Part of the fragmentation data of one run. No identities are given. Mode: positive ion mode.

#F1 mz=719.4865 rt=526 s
81.070 2
95.086 3
140.053 2
163.073 6
177.089 100
179.104 3
207.099 61
208.116 5
209.118 3
253.141 6
283.152 24
301.162 4
549.377 13
687.443 5

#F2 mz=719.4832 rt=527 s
95.085 3
107.086 2
140.053 2
163.073 8
177.088 100
179.104 2
207.099 56
208.116 7
209.118 3
253.142 6
283.151 19
301.163 3
519.367 3
549.376 12
637.419 3
655.421 4
687.448 5
719.472 4

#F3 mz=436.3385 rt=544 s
82.879 4
91.903 5
149.023 100
167.034 16
424.657 5

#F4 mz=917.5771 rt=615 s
92.128 4
211.078 4
235.833 4
446.485 4
501.233 8
519.240 8
528.464 4
531.241 8
547.236 52
565.242 4
575.228 14
579.260 18
607.257 100
638.274 4
639.281 21
834.608 5

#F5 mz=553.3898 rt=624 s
82.926 3
147.848 3
263.200 6
284.266 3
313.181 100
485.394 11
539.304 4
553.390 58

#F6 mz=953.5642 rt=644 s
297.157 4
298.169 5
487.241 4
490.236 9
516.239 8
539.199 4
545.236 5
555.223 19
557.238 6
560.232 5
577.269 13
583.220 28
605.262 7
615.247 6
633.256 100
675.271 13
911.545 5
953.564 4

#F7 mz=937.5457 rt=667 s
213.996 3
432.987 5
549.396 4
551.122 6
551.206 100
605.217 4
627.224 18
659.248 43
937.549 19

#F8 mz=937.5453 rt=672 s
523.211 3
551.206 100
595.193 2
627.222 17
659.248 39
937.547 21

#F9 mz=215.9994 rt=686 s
87.977 100
101.060 3
123.080 5
128.095 2
166.116 2
173.989 67
175.034 6
215.999 3

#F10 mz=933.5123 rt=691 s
143.160 3
410.985 3
419.350 3
475.445 4
499.806 3
510.205 4
553.222 100
629.233 14
661.264 26
933.521 18

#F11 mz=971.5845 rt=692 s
92.114 3
147.114 3
235.742 3
279.178 3
300.999 4
319.979 3
418.395 4
538.199 7
539.208 5
585.248 100
661.262 14
693.289 23
971.585 21

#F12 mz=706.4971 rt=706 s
327.078 10
383.141 24
439.204 45
464.481 3
495.267 100
551.329 52
607.392 49
663.455 36

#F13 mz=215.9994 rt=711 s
87.977 100
98.128 2
121.101 3
123.080 4
154.073 2
173.989 73
175.034 5
211.154 2

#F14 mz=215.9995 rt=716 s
87.977 100
101.060 2
111.117 3
121.101 2
123.081 4
173.989 68
175.034 3

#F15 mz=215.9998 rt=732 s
87.977 100
111.117 3
123.081 3
173.989 71

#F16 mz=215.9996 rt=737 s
87.977 100
123.080 7
173.989 72
175.034 3

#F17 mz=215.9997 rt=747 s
87.977 100
101.060 2
121.101 3
143.906 2
173.989 63
175.035 3

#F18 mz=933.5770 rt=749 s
89.886 5
91.903 10
176.118 6
208.221 4
455.652 5
531.237 8
549.247 8
561.247 10
577.246 64
605.240 11
637.267 100
655.280 23
738.137 5
755.914 6
883.717 6

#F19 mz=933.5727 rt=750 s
91.902 4
403.083 3
519.245 4
531.239 11
549.248 5
561.251 6
567.255 4
577.247 53
587.225 5
605.239 13
637.267 100
654.269 5
655.276 29
725.001 3
728.676 4
747.362 4
922.792 4

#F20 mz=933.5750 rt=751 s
153.162 2
521.220 3
531.239 6
545.224 3
549.249 10
559.230 3
561.248 6
567.262 3
577.246 52
594.245 3
595.253 6
605.243 15
623.250 3
637.267 100
654.269 6
655.277 29

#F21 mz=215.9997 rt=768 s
87.977 100
121.101 4
123.081 4
128.143 3
173.989 69

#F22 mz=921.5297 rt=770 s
83.085 4
88.894 4
114.143 4
136.174 4
179.169 3
263.064 4
519.197 12
537.204 8
549.208 7
565.200 15
575.186 9
593.195 14
606.079 4
625.223 100
642.221 4
643.228 19

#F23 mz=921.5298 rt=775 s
483.219 5
493.186 2
519.194 10
537.209 9
549.204 12
565.200 17
575.186 7
583.209 6
593.197 16
625.222 100
642.226 5
643.233 21
903.513 3

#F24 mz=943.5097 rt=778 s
265.309 6
502.239 6
509.232 9
531.240 7
535.209 14
541.250 6
563.265 9
567.236 10
571.187 68
585.245 17
589.197 8
615.178 23
621.228 12
629.239 13
647.206 18
665.214 100
941.387 6
943.504 41

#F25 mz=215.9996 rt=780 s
87.977 100
123.081 4
173.989 64
175.035 6

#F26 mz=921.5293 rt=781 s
483.219 4
493.179 3
513.228 2
519.194 12
537.203 8
549.206 11
565.200 16
575.185 7
583.208 4
593.196 15
625.222 100
642.223 6
643.233 19
903.513 2

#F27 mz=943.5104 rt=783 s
503.243 5
509.230 8
535.208 11
535.276 9
541.257 8
547.242 5
553.220 12
557.220 8
563.265 6
571.188 66
585.250 19
607.261 7
615.180 24
621.225 8
629.238 15
647.203 15
665.214 100
943.505 40

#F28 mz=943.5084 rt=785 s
513.227 7
535.209 13
535.282 5
553.222 6
563.266 9
567.240 6
570.227 8
571.189 78
585.248 17
589.199 6
615.176 32
621.222 16
629.238 10
647.207 13
665.216 100
835.779 5
859.664 5
943.502 48

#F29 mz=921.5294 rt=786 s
483.221 6
493.182 3
519.196 13
520.166 3
537.205 9
549.205 12
565.201 19
575.185 9
583.212 5
593.196 15
625.222 100
642.223 6
643.232 20

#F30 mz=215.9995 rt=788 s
87.887 2
87.977 100
121.101 3
148.063 2
173.989 69

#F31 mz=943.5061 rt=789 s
502.736 6
509.233 9
531.241 7
535.209 16
535.277 12
541.264 8
553.222 5
557.223 6
563.269 5
571.187 75
585.246 20
615.181 26
621.228 14
629.242 15
647.205 17
665.214 100
690.891 7
943.503 54

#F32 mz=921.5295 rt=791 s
91.903 3
483.219 4
493.179 3
519.197 11
520.170 2
529.231 2
537.204 8
549.207 13
565.202 18
575.183 8
583.213 3
593.195 16
625.222 100
642.225 8
643.233 21
903.524 3

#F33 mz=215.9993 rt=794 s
78.965 2
87.977 100
123.081 3
173.989 58
175.035 6

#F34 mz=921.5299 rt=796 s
483.220 4
519.196 10
520.167 4
537.205 8
549.205 15
565.199 18
575.183 11
583.210 5
593.195 16
625.222 100
643.232 23
764.497 4

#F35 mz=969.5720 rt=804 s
82.933 4
91.904 6
137.063 4
524.183 7
583.232 100
640.146 4
659.251 19
691.278 34
969.568 21

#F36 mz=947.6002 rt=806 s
143.045 3
166.115 4
195.073 4
531.242 7
549.250 8
561.252 7
577.246 58
585.731 4
605.240 17
609.273 19
637.267 100
669.190 6
669.293 16
762.197 5

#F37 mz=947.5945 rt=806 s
95.911 3
130.012 3
316.844 3
474.223 3
505.226 5
531.239 8
549.248 5
561.247 7
563.231 3
577.246 52
605.239 12
609.272 18
637.267 100
669.190 4
669.292 12
670.257 3
813.556 3
888.211 4

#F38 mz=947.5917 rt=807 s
91.904 3
132.918 2
391.917 2
497.358 3
531.242 7
549.249 6
561.254 7
577.246 55
579.226 4
605.243 12
609.271 20
637.161 5
637.267 100
669.294 12
929.792 3

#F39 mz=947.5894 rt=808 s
241.032 2
365.267 2
531.240 8
549.253 4
561.251 9
577.245 56
595.254 5
605.238 16
609.268 20
637.267 100
669.298 14
817.665 2

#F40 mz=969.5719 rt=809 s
524.187 4
525.190 4
540.213 3
551.202 3
583.232 100
659.248 17
691.275 27
969.574 19

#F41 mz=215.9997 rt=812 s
75.964 2
87.977 100
101.060 2
118.079 2
121.102 3
123.081 3
144.186 3
173.989 66
175.034 4

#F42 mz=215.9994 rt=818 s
87.977 100
121.101 2
123.080 5
133.136 3
173.989 72
175.033 3

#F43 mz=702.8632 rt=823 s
90.977 37
158.964 47
226.952 100
294.939 5
362.927 20
430.916 5

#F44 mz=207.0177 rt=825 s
115.964 100
116.972 7
133.975 36
156.991 9
165.114 2
165.991 7
184.002 15

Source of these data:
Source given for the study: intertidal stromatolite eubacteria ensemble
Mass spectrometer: Q Exactive
Preparation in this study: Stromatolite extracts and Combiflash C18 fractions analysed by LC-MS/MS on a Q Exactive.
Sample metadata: setting: intertidal pool
Data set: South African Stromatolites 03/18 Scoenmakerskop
